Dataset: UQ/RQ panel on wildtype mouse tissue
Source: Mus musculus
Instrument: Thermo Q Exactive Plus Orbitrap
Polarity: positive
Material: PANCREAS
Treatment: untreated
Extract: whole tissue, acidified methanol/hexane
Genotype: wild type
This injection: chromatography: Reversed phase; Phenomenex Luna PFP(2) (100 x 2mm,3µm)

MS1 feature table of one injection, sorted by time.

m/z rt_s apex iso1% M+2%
861.535 16 2.6e4 - -
822.590 16 1.5e4 - -
881.613 16 2.7e4 - -
916.526 16 2.1e4 - -
815.695 16 2.2e4 - -
826.546 16 1.6e4 - -
815.519 17 3.5e4 - -
866.494 17 2.2e4 - -
854.568 17 2.0e4 - -
705.582 17 1.6e4 - -
821.554 17 1.7e4 - -
786.030 17 1.6e4 - -
849.476 17 1.5e4 - -
884.509 17 2.7e4 - -
835.622 17 2.5e4 - -
916.538 17 2.2e4 - -
759.281 17 2.2e4 - -
908.523 17 1.6e4 - -
864.558 18 3.2e4 - -
875.520 18 1.9e4 - -
844.619 18 1.9e4 - -
851.482 18 1.7e4 - -
881.615 18 2.1e4 - -
916.523 18 2.0e4 - -
826.560 19 1.9e4 - -
882.480 19 3.1e4 - -
883.507 19 2.2e4 - -
927.515 19 1.8e4 - -
815.673 19 1.7e4 - -
900.523 19 1.7e4 - -
884.523 19 2.7e4 - -
688.526 19 2.3e4 50 -
866.510 19 2.0e4 82 -
898.516 19 1.6e4 - -
850.454 19 2.6e4 - -
812.661 19 2.2e4 - -
878.569 20 1.8e4 - -
874.522 20 2.8e4 - -
828.547 20 2.4e4 - -
798.548 20 2.1e4 - -
850.476 20 2.5e4 - -
705.592 20 1.8e4 - -
849.490 20 1.5e4 - -
881.614 20 2.7e4 - -
815.693 20 2.2e4 - -
832.583 20 2.0e4 - -
846.513 20 1.6e4 - -
731.587 21 2.9e4 - -
862.531 21 2.7e4 - -
866.499 21 2.7e4 - -
835.620 22 2.8e4 - -
903.591 22 2.1e4 - -
875.513 22 2.0e4 - -
865.546 22 1.9e4 - -
856.497 22 2.1e4 - -
866.510 22 2.2e4 - -
630.550 22 2.7e4 - -
901.538 22 1.5e4 - -
815.542 23 3.7e4 - -
828.536 23 2.1e4 - -
852.508 23 1.9e4 - -
883.507 23 1.9e4 - -
832.601 23 2.7e4 - -
800.549 23 2.0e4 - -
917.511 23 1.8e4 - -
882.476 24 3.0e4 - -
731.592 24 2.8e4 - -
881.612 24 2.2e4 - -
912.556 24 2.0e4 - -
849.488 24 1.7e4 - -
856.482 24 1.9e4 - -
821.547 24 1.6e4 - -
861.522 24 2.2e4 - -
892.491 24 1.6e4 - -
927.505 24 1.9e4 - -
731.559 24 2.9e4 - -
798.532 24 2.6e4 - -
831.554 24 2.2e4 - -
812.660 24 2.0e4 - -
851.473 24 1.7e4 - -
832.583 25 2.1e4 - -
815.543 25 3.5e4 - -
874.530 25 2.5e4 - -
907.611 25 2.7e4 - -
868.522 25 1.7e4 - -
877.555 26 2.2e4 - -
890.596 26 2.8e4 - -
861.530 26 2.6e4 - -
883.526 26 1.7e4 - -
908.526 26 1.6e4 - -
842.663 26 3.4e4 - -
874.531 26 2.9e4 - -
916.532 26 2.3e4 - -
865.549 26 1.8e4 - -
931.534 27 1.9e4 - -
928.580 27 2.1e4 - -
704.586 27 3.7e4 - -
907.602 27 3.4e4 - -
884.522 27 2.7e4 - -
829.544 27 1.8e4 - -
820.572 27 4.2e4 - -
822.572 27 2.3e4 - -
964.476 27 1.8e4 - -
631.557 27 1.6e4 - -
864.547 27 3.0e4 - -
860.504 28 3.4e4 - -
903.570 28 2.6e4 - -
855.565 28 1.6e4 - -
839.529 28 4.0e4 - -
821.564 28 2.3e4 - -
823.595 28 1.7e4 - -
842.528 28 2.3e4 - -
693.526 28 4.0e4 - -
802.633 28 3.4e4 - -
714.515 28 1.9e4 - -
779.569 28 4.1e4 - -
736.574 28 3.2e4 - -
890.587 28 3.2e4 - -
600.503 28 2.9e4 - -
881.589 28 2.8e4 - -
854.568 28 2.6e4 - -
900.746 28 1.8e4 - -
928.771 28 4.2e4 69 -
758.939 28 4.0e4 118 -
689.527 28 3.2e4 - -
708.502 28 2.9e4 - -
759.200 28 2.7e4 - -
678.480 28 2.6e4 56 -
799.549 28 2.1e4 - -
644.497 28 2.0e4 - -
672.523 28 1.9e4 - -
729.553 29 4.4e4 - -
736.583 29 4.2e4 - -
839.554 29 4.1e4 - -
822.594 29 2.9e4 - -
782.271 29 2.8e4 - -
902.749 29 1.9e4 - -
866.664 29 1.6e4 - -
642.515 29 1.5e4 - -
773.615 29 3.9e4 - -
707.538 29 3.6e4 - -
907.588 29 3.2e4 - -
634.449 29 2.5e4 - -
954.786 29 2.3e4 - -
614.484 29 1.6e4 - -
883.568 29 2.7e4 - -
654.552 29 2.2e4 - -
826.556 29 2.5e4 - -
884.538 29 2.5e4 - -
852.523 29 1.9e4 - -
828.544 29 3.1e4 - -
881.607 29 2.8e4 - -
608.388 29 2.1e4 - -
821.562 29 1.8e4 - -
878.571 29 2.1e4 - -
800.541 30 2.4e4 - -
865.547 30 2.0e4 - -
778.040 30 1.8e4 - -
861.534 30 2.5e4 - -
665.461 30 2.1e4 - -
875.519 30 1.8e4 - -
852.508 30 1.8e4 - -
835.597 30 3.2e4 - -
884.522 30 2.9e4 - -
932.541 30 1.6e4 - -
848.479 31 2.0e4 - -
931.516 31 2.4e4 - -
900.546 31 1.6e4 - -
600.507 31 2.5e4 - -
822.593 31 2.1e4 - -
957.530 31 1.9e4 - -
866.509 31 1.8e4 84 -
912.558 31 2.0e4 - -
883.506 31 1.7e4 - -
908.523 31 1.6e4 - -
898.516 31 1.8e4 - -
721.557 31 3.0e4 - -
916.526 31 2.1e4 - -
877.554 31 1.9e4 - -
852.526 31 1.6e4 - -
820.567 32 2.9e4 - -
916.536 32 2.3e4 - -
815.544 32 3.5e4 - -
759.279 32 2.3e4 - -
881.608 32 2.4e4 - -
890.580 33 1.8e4 - -
880.585 34 2.0e4 - -
832.478 34 1.5e4 - -
834.497 34 1.7e4 - -
850.477 35 1.5e4 - -
772.517 35 2.8e4 - -
834.508 35 1.7e4 - -
931.522 35 3.0e4 54 -
797.582 35 2.4e4 - -
907.558 35 1.6e4 - -
765.528 35 2.3e4 - -
772.534 36 3.1e4 - -
942.485 36 3.7e4 54 -
815.527 36 3.3e4 - -
856.508 36 1.9e4 - -
